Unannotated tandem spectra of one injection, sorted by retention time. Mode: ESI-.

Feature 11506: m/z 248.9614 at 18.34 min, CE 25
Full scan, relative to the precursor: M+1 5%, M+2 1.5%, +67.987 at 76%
112.9849:100

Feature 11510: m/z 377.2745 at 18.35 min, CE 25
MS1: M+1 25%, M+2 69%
104.9532:100
112.9850:21
157.0119:17
217.9438:16
172.9413:15
357.8470:13
129.9239:13
328.2332:12
131.0337:11
198.8101:11
240.9293:11

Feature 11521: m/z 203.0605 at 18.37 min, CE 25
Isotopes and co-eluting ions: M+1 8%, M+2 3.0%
161.0129:100
203.0607:32
114.9381:22
160.8925:15
118.9659:9
156.9993:6
158.8925:5
99.9249:5
116.9391:4
158.9972:4
161.0850:4
121.9136:3
115.0710:3

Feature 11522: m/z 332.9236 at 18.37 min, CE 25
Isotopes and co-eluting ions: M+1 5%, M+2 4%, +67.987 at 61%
112.9849:100
265.1481:21
180.9733:7
216.1131:7
135.9964:5
129.0557:4
155.8501:4

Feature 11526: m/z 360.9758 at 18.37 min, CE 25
157.0112:100
236.1059:74
293.1777:61
221.1551:30
89.0239:24
112.9848:19
295.3024:12

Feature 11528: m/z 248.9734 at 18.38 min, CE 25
112.9850:100
248.9740:60

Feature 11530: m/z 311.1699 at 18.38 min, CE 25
311.1697:100
174.9559:85
146.9608:7
242.9453:4

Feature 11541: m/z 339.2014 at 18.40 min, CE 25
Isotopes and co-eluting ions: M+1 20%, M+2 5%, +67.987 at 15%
339.2011:100
202.9647:3
203.9366:2
209.1897:1

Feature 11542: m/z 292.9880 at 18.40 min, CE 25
236.1064:100
157.0117:63
221.1545:62
89.0237:56
214.9148:15
220.1471:11
218.2236:6
165.8278:6

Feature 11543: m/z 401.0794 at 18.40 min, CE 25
112.9850:100
331.1108:53
357.0902:36
313.0999:30
180.9732:16
152.0587:13

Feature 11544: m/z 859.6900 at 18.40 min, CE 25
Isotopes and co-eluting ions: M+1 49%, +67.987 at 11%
799.6759:100
168.0427:18
371.1800:18
217.7523:16
368.3799:16

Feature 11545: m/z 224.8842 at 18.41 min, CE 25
157.0116:100
89.0235:70
141.9122:46
123.9015:17
157.0498:14
112.9851:13
113.0598:12
157.0876:10
192.8925:9
156.8953:8

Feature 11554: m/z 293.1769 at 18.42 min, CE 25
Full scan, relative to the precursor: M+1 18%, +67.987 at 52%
236.1060:100
221.1550:77
293.1794:69
157.0114:63
89.0236:51
220.1471:14
112.9852:6
159.8712:6

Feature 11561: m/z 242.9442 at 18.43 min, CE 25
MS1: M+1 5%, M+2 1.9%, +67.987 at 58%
174.9559:100
146.9608:26

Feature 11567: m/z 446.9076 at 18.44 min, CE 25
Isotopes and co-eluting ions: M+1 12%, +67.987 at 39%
174.9561:100
242.9435:32
311.1704:16
159.0014:14
214.0469:13
90.0391:12

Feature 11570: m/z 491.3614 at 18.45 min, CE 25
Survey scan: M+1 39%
217.8514:100
173.6320:65
194.3983:61
118.4689:61
78.7622:59
150.6595:55

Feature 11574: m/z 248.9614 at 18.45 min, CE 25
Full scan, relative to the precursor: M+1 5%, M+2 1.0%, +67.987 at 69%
112.9849:100

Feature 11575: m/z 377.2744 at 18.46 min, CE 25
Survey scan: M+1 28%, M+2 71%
104.9530:100
216.8056:36
361.4346:30
240.9286:26
130.8411:23
132.9409:21

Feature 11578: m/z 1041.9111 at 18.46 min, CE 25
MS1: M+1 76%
753.9583:100
452.8624:96
103.3897:85

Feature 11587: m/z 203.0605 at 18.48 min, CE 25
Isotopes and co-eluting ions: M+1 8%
161.0130:100
203.0604:25
114.9379:21
160.8924:14
118.9654:10
156.9988:9
116.9391:6
99.9253:5
115.9200:4
175.0648:4
112.0154:3

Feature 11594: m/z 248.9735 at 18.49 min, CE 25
112.9849:100
248.9740:64

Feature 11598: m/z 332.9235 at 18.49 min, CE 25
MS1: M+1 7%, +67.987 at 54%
112.9849:100
265.1481:25
180.9733:9
216.1259:7
136.9693:5
118.9215:4

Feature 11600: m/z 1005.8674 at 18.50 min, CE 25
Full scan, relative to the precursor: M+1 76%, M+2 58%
242.0690:100
232.8386:96
662.0394:94
358.1926:88
251.2444:82

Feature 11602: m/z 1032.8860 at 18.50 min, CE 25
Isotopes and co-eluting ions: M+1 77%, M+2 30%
217.6920:100
80.6848:75
254.7213:74
661.8542:71
638.8214:69
105.3839:67
77.5768:61

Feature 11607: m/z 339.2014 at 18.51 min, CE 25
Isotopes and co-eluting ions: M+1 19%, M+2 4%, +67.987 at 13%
339.2012:100
203.9373:2
112.9844:2
97.1108:1
301.7177:1
115.0819:1
86.9348:1

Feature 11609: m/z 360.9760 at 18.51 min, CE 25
157.0114:100
236.1055:100
293.1777:69
221.1546:47
89.0235:20
215.0070:19
220.1485:15
214.9877:14
193.1573:11

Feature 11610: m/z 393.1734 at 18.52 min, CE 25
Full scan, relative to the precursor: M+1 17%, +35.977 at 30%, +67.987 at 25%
325.1853:100
189.0085:28
144.9033:12
188.8939:11
104.9538:10
112.9851:10
154.8592:9
114.8526:9
189.9501:8
141.0715:7

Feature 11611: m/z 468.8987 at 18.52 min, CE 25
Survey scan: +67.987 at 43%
112.9849:100
77.3014:23
216.3630:20
281.9015:18
247.6634:16
152.1795:15
87.6070:15

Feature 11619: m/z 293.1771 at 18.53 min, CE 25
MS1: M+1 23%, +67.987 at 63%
236.1062:100
221.1553:73
157.0116:62
293.1793:58
89.0236:51
220.1479:13
216.8180:11
156.8952:10
112.9848:7
114.9607:6
235.7312:6

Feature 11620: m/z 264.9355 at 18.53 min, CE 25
112.9850:100
96.9593:16
196.9625:5
92.0264:5

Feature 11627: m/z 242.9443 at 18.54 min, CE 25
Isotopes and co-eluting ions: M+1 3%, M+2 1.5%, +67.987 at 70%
174.9560:100
146.9608:25

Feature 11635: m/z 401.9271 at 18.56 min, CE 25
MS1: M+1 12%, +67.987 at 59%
129.9754:100
215.3037:18
112.3034:11
166.2761:10
205.5138:10
261.6854:9
353.0744:8
169.4580:8
308.5247:8
158.3140:7

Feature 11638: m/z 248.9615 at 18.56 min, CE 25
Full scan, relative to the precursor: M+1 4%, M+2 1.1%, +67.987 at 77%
112.9850:100

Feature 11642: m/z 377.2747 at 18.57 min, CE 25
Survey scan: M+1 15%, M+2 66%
104.9531:100
112.9848:32
240.9298:20
172.9408:15
157.0117:11
210.8127:11

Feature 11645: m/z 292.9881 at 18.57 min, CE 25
236.1058:100
221.1552:78
157.0115:68
89.0237:60
156.8954:22
220.1474:22
112.9841:9
164.9276:7
236.0269:7
89.9915:6
217.9207:6
289.1527:6

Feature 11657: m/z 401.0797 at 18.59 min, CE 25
112.9849:100
331.1104:38
180.9728:15
357.0906:11
217.7498:11
129.9754:10
88.0937:9
305.7245:9

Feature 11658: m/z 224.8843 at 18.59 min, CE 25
157.0116:100
89.0236:66
141.9123:39
123.9014:19
156.8949:19
112.9846:12
157.0865:12
157.0499:10
163.8878:10
131.0116:9
167.0327:7
113.0604:6
113.9253:6
192.8891:6
117.9844:6
126.2406:6
147.3401:6
148.5852:6

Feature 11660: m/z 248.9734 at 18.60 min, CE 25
112.9849:100
248.9740:57

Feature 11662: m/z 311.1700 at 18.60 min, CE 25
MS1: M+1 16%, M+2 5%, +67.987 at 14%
311.1699:100
174.9560:74
146.9605:6
242.9441:3

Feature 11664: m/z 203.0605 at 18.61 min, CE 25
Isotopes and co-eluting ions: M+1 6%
161.0129:100
114.9381:27
203.0600:22
160.8926:19
118.9659:9
116.9390:8
156.9990:5
201.0430:4
158.9970:4
158.9276:4
115.9201:4

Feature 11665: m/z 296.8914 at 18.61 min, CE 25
92.9273:100
102.9562:44
160.9753:16
227.0847:9
79.8870:8

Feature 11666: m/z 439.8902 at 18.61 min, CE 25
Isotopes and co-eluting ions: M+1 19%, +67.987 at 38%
235.9263:100
217.6802:20
304.6636:17
148.7386:17
174.5290:15
137.1564:14
112.7444:14
75.5789:13

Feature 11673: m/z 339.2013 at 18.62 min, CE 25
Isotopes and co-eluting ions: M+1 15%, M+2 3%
339.2013:100
112.9846:2
203.9372:2
294.0926:2
215.8900:2

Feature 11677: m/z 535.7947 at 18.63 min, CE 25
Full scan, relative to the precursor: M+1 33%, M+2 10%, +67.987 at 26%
329.7878:100
216.2726:84
160.9415:45

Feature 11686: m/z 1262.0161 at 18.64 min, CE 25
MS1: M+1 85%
248.1066:100
233.0831:61
893.6683:43
1262.0175:21
218.0576:17
614.0952:14
301.9458:13
754.6572:11
362.4061:11

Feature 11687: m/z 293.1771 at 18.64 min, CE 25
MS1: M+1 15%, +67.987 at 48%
236.1062:100
221.1551:84
157.0112:70
89.0236:67
293.1791:53
220.1477:23
112.9849:9
114.0377:7
242.7534:7
189.1348:6

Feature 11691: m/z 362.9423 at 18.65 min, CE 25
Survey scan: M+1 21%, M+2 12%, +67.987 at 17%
158.9784:100
226.9663:29
298.4897:17
88.6522:15
91.2101:14

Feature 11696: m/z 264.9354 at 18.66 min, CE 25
112.9850:100
96.9590:12
215.2221:12
129.1597:6
135.0067:5

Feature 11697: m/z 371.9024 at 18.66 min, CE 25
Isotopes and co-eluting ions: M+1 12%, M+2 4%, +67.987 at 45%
235.9268:100
214.0303:51
251.2875:26
103.9204:26
94.9670:22
117.9300:21
340.9552:21
269.2052:20
89.1034:19

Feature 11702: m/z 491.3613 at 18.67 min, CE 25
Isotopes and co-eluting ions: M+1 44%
471.6214:100
466.1984:98
197.4481:93
89.4430:91
130.8761:87
88.3081:87

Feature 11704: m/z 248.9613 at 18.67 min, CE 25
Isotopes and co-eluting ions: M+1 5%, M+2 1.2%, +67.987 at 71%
112.9850:100

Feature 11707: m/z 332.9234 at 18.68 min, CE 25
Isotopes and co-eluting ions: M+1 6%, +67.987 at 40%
112.9850:100
265.1502:19
180.9731:6
214.7858:5

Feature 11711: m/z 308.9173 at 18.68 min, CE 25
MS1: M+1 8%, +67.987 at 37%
104.9532:100
112.9849:13
241.2181:8
172.9413:6

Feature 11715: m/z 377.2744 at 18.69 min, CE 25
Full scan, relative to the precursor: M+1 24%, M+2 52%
104.9529:100
112.9848:34
342.9480:24
227.9976:20

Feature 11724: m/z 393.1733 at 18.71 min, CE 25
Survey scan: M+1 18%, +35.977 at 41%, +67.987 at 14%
325.1865:100
189.0081:19
104.9531:16
206.0780:11
217.8495:11
212.0054:10
357.3153:10
206.1035:9
217.8729:9

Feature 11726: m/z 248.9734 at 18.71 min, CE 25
112.9849:100
248.9740:60

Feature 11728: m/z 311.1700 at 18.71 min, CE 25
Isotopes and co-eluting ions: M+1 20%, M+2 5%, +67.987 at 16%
311.1697:100
174.9559:65
146.9609:5
242.9455:2

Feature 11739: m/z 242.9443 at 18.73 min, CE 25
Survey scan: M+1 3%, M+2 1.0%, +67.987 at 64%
174.9559:100
146.9608:27

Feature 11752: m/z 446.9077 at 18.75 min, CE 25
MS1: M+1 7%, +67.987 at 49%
174.9560:100
242.9443:44
311.1698:26
370.8505:13
249.0605:12
294.8006:12
240.2240:11

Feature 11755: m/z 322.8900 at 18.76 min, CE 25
255.2337:100
102.9561:65
213.7699:19
265.1491:16
112.9849:13
104.9532:7
170.9446:6
254.9277:6

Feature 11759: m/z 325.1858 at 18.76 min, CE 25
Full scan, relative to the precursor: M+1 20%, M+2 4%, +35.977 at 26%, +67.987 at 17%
325.1855:100
189.0077:4
104.9528:2
102.9560:2
265.1479:1
144.9038:1
121.9435:1
309.2575:1
121.1244:1
313.8988:1

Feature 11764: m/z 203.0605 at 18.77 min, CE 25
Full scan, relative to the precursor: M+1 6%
161.0130:100
160.8925:31
114.9376:24
203.0605:24
118.9660:11
115.9202:10
116.9389:9
156.9990:8
161.8935:7
99.9253:6
158.8931:6
158.9276:4
158.9957:4
119.0749:3

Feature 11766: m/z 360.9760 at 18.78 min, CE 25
157.0114:100
236.1059:59
293.1768:43
221.1557:29
89.0238:18
112.9848:17
147.9012:8
156.8958:8
191.8589:8
166.9250:7
244.7599:7

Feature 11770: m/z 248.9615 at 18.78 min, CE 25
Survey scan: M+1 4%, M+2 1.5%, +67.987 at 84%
112.9849:100

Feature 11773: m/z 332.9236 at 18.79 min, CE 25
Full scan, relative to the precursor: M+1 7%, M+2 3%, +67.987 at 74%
112.9850:100
265.1484:24
180.9735:8
216.2353:4
96.9079:3

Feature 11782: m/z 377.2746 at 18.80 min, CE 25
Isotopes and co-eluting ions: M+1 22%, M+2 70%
104.9531:100
214.0367:29
112.9852:26
172.9412:17
157.0112:16

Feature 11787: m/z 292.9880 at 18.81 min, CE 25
236.1060:100
221.1553:70
157.0116:57
89.0236:49
220.1474:16
156.8949:12
112.9847:10
208.0647:6
175.0979:5
192.2446:5

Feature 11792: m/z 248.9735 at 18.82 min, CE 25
112.9849:100
248.9740:65

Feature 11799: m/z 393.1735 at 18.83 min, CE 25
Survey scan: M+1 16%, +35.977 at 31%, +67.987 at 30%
325.1861:100
189.0091:18
104.9527:12
88.7247:8
78.2529:8
119.1807:8
92.3258:7

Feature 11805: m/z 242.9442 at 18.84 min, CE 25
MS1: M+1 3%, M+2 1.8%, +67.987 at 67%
174.9560:100
146.9608:25

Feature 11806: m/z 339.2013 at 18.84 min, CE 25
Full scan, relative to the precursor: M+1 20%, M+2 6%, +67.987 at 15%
339.2011:100
203.9367:2
112.0713:1
290.7096:1
179.8418:1
220.7978:1

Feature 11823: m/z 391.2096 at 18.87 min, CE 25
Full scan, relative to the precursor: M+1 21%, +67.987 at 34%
202.9299:100
102.9562:82
323.2212:66
112.9856:60
167.8373:51
217.8560:49
120.9273:41

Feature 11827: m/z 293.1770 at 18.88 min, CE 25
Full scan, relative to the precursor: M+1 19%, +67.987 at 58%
236.1061:100
221.1550:69
157.0115:68
89.0235:65
293.1794:52
220.1471:18
112.9850:11
97.1031:6

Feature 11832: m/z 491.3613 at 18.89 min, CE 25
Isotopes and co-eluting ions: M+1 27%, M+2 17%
437.2089:100
173.3360:96
218.2532:89
91.9716:88
148.5019:81

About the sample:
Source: Homo sapiens
Instrument: ABI Sciex 6600 TripleTOF
This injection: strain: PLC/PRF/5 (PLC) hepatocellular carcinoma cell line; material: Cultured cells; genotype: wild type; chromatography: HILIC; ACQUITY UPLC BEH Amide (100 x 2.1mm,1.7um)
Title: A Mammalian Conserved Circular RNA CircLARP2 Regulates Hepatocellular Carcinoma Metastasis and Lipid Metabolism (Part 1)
